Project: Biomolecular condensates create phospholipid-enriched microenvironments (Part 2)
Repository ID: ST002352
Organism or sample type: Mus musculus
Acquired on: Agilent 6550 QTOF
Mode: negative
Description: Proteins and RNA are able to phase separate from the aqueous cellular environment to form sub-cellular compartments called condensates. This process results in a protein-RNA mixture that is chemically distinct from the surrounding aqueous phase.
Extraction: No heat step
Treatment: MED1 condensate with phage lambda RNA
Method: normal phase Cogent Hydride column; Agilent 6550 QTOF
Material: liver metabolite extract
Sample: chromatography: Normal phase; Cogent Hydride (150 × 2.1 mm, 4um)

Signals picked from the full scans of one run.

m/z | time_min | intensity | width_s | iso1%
332.914 | 23.25 | 1.9e4 | 106 | -
324.918 | 23.25 | 1.3e4 | 70 | -
809.818 | 23.25 | 1.1e4 | 71 | -
242.963 | 23.25 | 9.9e3 | 9 | -
425.912 | 23.27 | 1.8e4 | 100 | -
419.921 | 23.27 | 1.6e4 | 93 | -
511.913 | 23.27 | 1.6e4 | 92 | -
439.926 | 23.27 | 1.2e4 | 58 | -
156.021 | 23.32 | 1.3e4 | 27 | -
426.908 | 23.34 | 1.2e4 | 10 | -
404.907 | 23.34 | 1.1e4 | 74 | -
772.805 | 23.34 | 8.3e3 | 7 | -
388.394 | 23.37 | 8.7e3 | 10 | -
188.972 | 23.39 | 2.5e4 | 128 | -
261.956 | 23.39 | 1.0e4 | 41 | -
294.944 | 23.40 | 1.2e4 | 74 | -
543.897 | 23.40 | 9.7e3 | 39 | -
421.918 | 23.40 | 8.8e3 | 66 | -
347.935 | 23.40 | 8.1e3 | 28 | -
304.927 | 23.43 | 2.3e4 | 128 | -
168.989 | 23.43 | 1.2e4 | 47 | -
360.901 | 23.45 | 7.4e3 | 4 | -
420.918 | 23.48 | 2.1e4 | 115 | -
438.929 | 23.52 | 2.9e4 | 136 | -
341.003 | 23.52 | 1.4e4 | 89 | -
317.945 | 23.55 | 2.3e4 | 126 | -
246.995 | 23.57 | 1.2e4 | 16 | -
689.836 | 23.58 | 8.3e3 | 10 | -
397.917 | 23.62 | 1.0e4 | 13 | -
317.046 | 23.62 | 8.4e3 | 52 | -
395.870 | 23.63 | 1.2e4 | 20 | -
523.891 | 23.65 | 7.6e3 | 13 | -
529.886 | 23.67 | 1.3e4 | 83 | -
423.917 | 23.72 | 3.3e4 | 155 | -
289.271 | 23.72 | 9.4e3 | 9 | -
330.920 | 23.73 | 3.5e4 | 162 | -
215.068 | 23.75 | 4.1e4 | 116 | -
61.017 | 23.75 | 1.5e4 | 93 | -
197.958 | 23.75 | 1.3e4 | 86 | -
329.924 | 23.75 | 9.9e3 | 74 | -
527.890 | 23.77 | 2.3e4 | 114 | -
318.942 | 23.77 | 1.7e4 | 103 | -
347.002 | 23.77 | 7.7e3 | 10 | -
631.862 | 23.78 | 9.5e3 | 77 | -
261.109 | 23.78 | 7.9e3 | 10 | -
511.877 | 23.78 | 7.4e3 | 8 | -
315.948 | 23.82 | 4.7e4 | 178 | -
345.999 | 23.83 | 4.0e4 | 195 | -
344.939 | 23.83 | 2.6e4 | 51 | -
331.919 | 23.83 | 1.1e4 | 83 | -
233.078 | 23.85 | 3.1e4 | 100 | -
397.913 | 23.85 | 8.7e3 | 11 | -
528.887 | 23.88 | 2.6e4 | 119 | -
317.046 | 23.90 | 8.2e3 | 8 | -
487.050 | 23.91 | 1.5e4 | 82 | -
214.968 | 23.91 | 1.0e4 | 77 | -
524.892 | 23.91 | 8.3e3 | 10 | -
331.960 | 23.95 | 8.2e3 | 13 | -
115.921 | 23.96 | 1.1e4 | 82 | -
199.955 | 23.96 | 7.5e3 | 7 | -
347.936 | 23.98 | 8.8e3 | 32 | -
330.960 | 24.00 | 2.8e4 | 163 | -
285.983 | 24.01 | 2.5e4 | 70 | -
541.905 | 24.03 | 1.4e4 | 92 | -
422.919 | 24.03 | 1.3e4 | 88 | -
300.937 | 24.03 | 1.0e4 | 76 | -
345.939 | 24.05 | 2.6e4 | 160 | -
104.021 | 24.05 | 9.4e3 | 51 | -
299.991 | 24.05 | 9.2e3 | 10 | -
167.019 | 24.06 | 1.6e4 | 97 | -
980.016 | 24.06 | 8.7e3 | 35 | -
198.955 | 24.10 | 4.5e4 | 351 | -
390.938 | 24.10 | 1.1e4 | 45 | -
464.925 | 24.10 | 9.2e3 | 44 | -
162.983 | 24.11 | 1.2e4 | 46 | -
211.974 | 24.13 | 1.4e4 | 92 | -
242.963 | 24.15 | 1.2e4 | 39 | -
346.935 | 24.16 | 3.6e4 | 173 | -
120.977 | 24.16 | 1.4e4 | 91 | -
168.989 | 24.18 | 1.2e4 | 10 | -
226.988 | 24.20 | 2.4e4 | 201 | -
335.047 | 24.23 | 1.2e4 | 81 | -
359.954 | 24.26 | 1.6e4 | 98 | -
329.964 | 24.26 | 1.5e4 | 96 | -
119.035 | 24.28 | 1.4e4 | 95 | -
343.004 | 24.36 | 1.5e4 | 93 | -
244.984 | 24.38 | 1.9e4 | 119 | -
360.951 | 24.39 | 2.3e4 | 144 | -
450.908 | 24.43 | 1.5e4 | 102 | -
68.996 | 24.54 | 1.8e4 | 109 | -
167.019 | 24.54 | 1.6e4 | 8 | -
256.978 | 24.59 | 1.8e4 | 121 | -
137.992 | 24.81 | 2.1e4 | 212 | -
262.069 | 24.82 | 3.1e4 | 131 | -
289.276 | 24.84 | 2.5e4 | 28 | -
294.091 | 24.91 | 3.2e4 | 106 | -
344.940 | 24.96 | 1.7e4 | 7 | -
289.274 | 25.02 | 2.6e4 | 54 | -
256.978 | 25.09 | 1.8e4 | 14 | -
256.978 | 25.34 | 1.8e4 | 54 | -
152.007 | 25.50 | 2.2e4 | 206 | -
120.977 | 25.68 | 1.4e4 | 32 | -
167.019 | 25.78 | 1.9e4 | 63 | -
300.985 | 25.82 | 1.6e4 | 38 | -
270.994 | 25.82 | 1.3e4 | 25 | -
134.993 | 25.82 | 1.3e4 | 28 | -
179.000 | 26.00 | 4.7e4 | 60 | -
164.985 | 26.05 | 4.8e4 | 70 | -
210.988 | 26.05 | 1.2e4 | 21 | -
311.969 | 26.05 | 1.0e4 | 19 | -
163.988 | 26.07 | 2.5e4 | 52 | -
193.017 | 26.07 | 1.9e4 | 35 | -
335.047 | 26.08 | 3.4e4 | 52 | -
343.004 | 26.08 | 7.4e3 | 12 | -
312.968 | 26.10 | 1.3e4 | 24 | -
314.068 | 26.10 | 8.7e3 | 11 | -
178.004 | 26.11 | 2.3e4 | 47 | -
357.029 | 26.13 | 1.2e4 | 18 | -
209.991 | 26.13 | 1.2e4 | 18 | -
225.004 | 26.13 | 9.9e3 | 15 | -
182.965 | 26.13 | 9.4e3 | 14 | -
252.999 | 26.15 | 3.3e4 | 29 | -
297.006 | 26.15 | 3.2e4 | 23 | -
142.020 | 26.15 | 1.3e4 | 27 | -
252.003 | 26.16 | 2.8e4 | 27 | -
253.999 | 26.16 | 1.2e4 | 18 | -
254.994 | 26.16 | 1.2e4 | 17 | -
103.004 | 26.16 | 7.4e3 | 13 | -
366.013 | 26.16 | 6.8e3 | 7 | -
605.156 | 26.18 | 2.6e4 | 15 | 28
207.995 | 26.18 | 2.1e4 | 31 | -
627.138 | 26.18 | 2.0e4 | 14 | -
649.119 | 26.18 | 9.7e3 | 8 | -
206.999 | 26.18 | 7.9e3 | 12 | -
323.003 | 26.18 | 7.2e3 | 8 | -
294.016 | 26.18 | 6.3e3 | 7 | -
405.096 | 26.18 | 5.3e3 | 5 | -
208.992 | 26.20 | 3.2e4 | 37 | -
341.011 | 26.20 | 2.0e4 | 19 | -
355.028 | 26.20 | 1.9e4 | 13 | -
269.011 | 26.20 | 9.3e3 | 10 | -
268.015 | 26.20 | 8.2e3 | 15 | -
298.006 | 26.20 | 8.0e3 | 10 | -
384.018 | 26.20 | 4.6e3 | 4 | -
354.032 | 26.21 | 2.6e4 | 13 | -
353.034 | 26.21 | 1.7e4 | 12 | -
339.019 | 26.21 | 1.6e4 | 15 | -
239.033 | 26.21 | 1.2e4 | 5 | -
322.006 | 26.21 | 9.6e3 | 8 | -
278.995 | 26.21 | 7.4e3 | 7 | -
321.008 | 26.21 | 7.1e3 | 8 | -
338.022 | 26.21 | 6.7e3 | 8 | -
299.003 | 26.21 | 6.4e3 | 9 | -
336.021 | 26.21 | 5.3e3 | 6 | -
365.017 | 26.21 | 5.2e3 | 6 | -
296.009 | 26.23 | 3.4e4 | 21 | -
304.053 | 26.23 | 2.8e4 | 8 | -
295.012 | 26.23 | 1.7e4 | 20 | -
238.037 | 26.23 | 1.5e4 | 10 | -
643.111 | 26.23 | 1.3e4 | 5 | -
129.021 | 26.23 | 1.1e4 | 10 | -
373.004 | 26.23 | 8.2e3 | 6 | -
303.056 | 26.23 | 7.8e3 | 5 | -
224.008 | 26.23 | 7.7e3 | 14 | -
308.039 | 26.23 | 7.3e3 | 6 | -
133.010 | 26.23 | 7.3e3 | 9 | -
118.037 | 26.23 | 7.2e3 | 9 | -
352.036 | 26.23 | 7.0e3 | 7 | -
665.093 | 26.23 | 6.8e3 | 4 | -
310.025 | 26.25 | 4.6e4 | 17 | -
148.028 | 26.25 | 4.4e4 | 12 | -
311.021 | 26.25 | 3.5e4 | 19 | 22
130.017 | 26.25 | 3.2e4 | 10 | -
309.028 | 26.25 | 2.6e4 | 15 | -
233.045 | 26.25 | 2.5e4 | 15 | -
351.023 | 26.25 | 1.8e4 | 7 | -
151.021 | 26.25 | 1.7e4 | 11 | -
265.028 | 26.25 | 1.7e4 | 7 | -
162.044 | 26.25 | 1.5e4 | 9 | -
259.049 | 26.25 | 1.4e4 | 8 | -
251.006 | 26.25 | 1.2e4 | 16 | -
621.130 | 26.25 | 1.2e4 | 5 | -
150.024 | 26.25 | 1.1e4 | 10 | -
276.055 | 26.25 | 9.8e3 | 6 | -
277.999 | 26.25 | 7.9e3 | 10 | -
288.034 | 26.25 | 7.3e3 | 5 | -
280.045 | 26.25 | 5.9e3 | 5 | -
171.076 | 26.25 | 5.6e3 | 9 | -
117.020 | 26.25 | 5.5e3 | 6 | -
188.040 | 26.25 | 5.3e3 | 5 | -
206.050 | 26.25 | 5.2e3 | 4 | -
175.021 | 26.26 | 4.6e4 | 8 | -
131.014 | 26.26 | 4.3e4 | 11 | -
174.025 | 26.26 | 4.3e4 | 9 | -
267.014 | 26.26 | 4.0e4 | 19 | -
193.030 | 26.26 | 3.7e4 | 11 | -
266.018 | 26.26 | 3.5e4 | 17 | -
194.031 | 26.26 | 3.0e4 | 9 | -
195.027 | 26.26 | 2.6e4 | 9 | -
42.002 | 26.26 | 2.5e4 | 32 | -
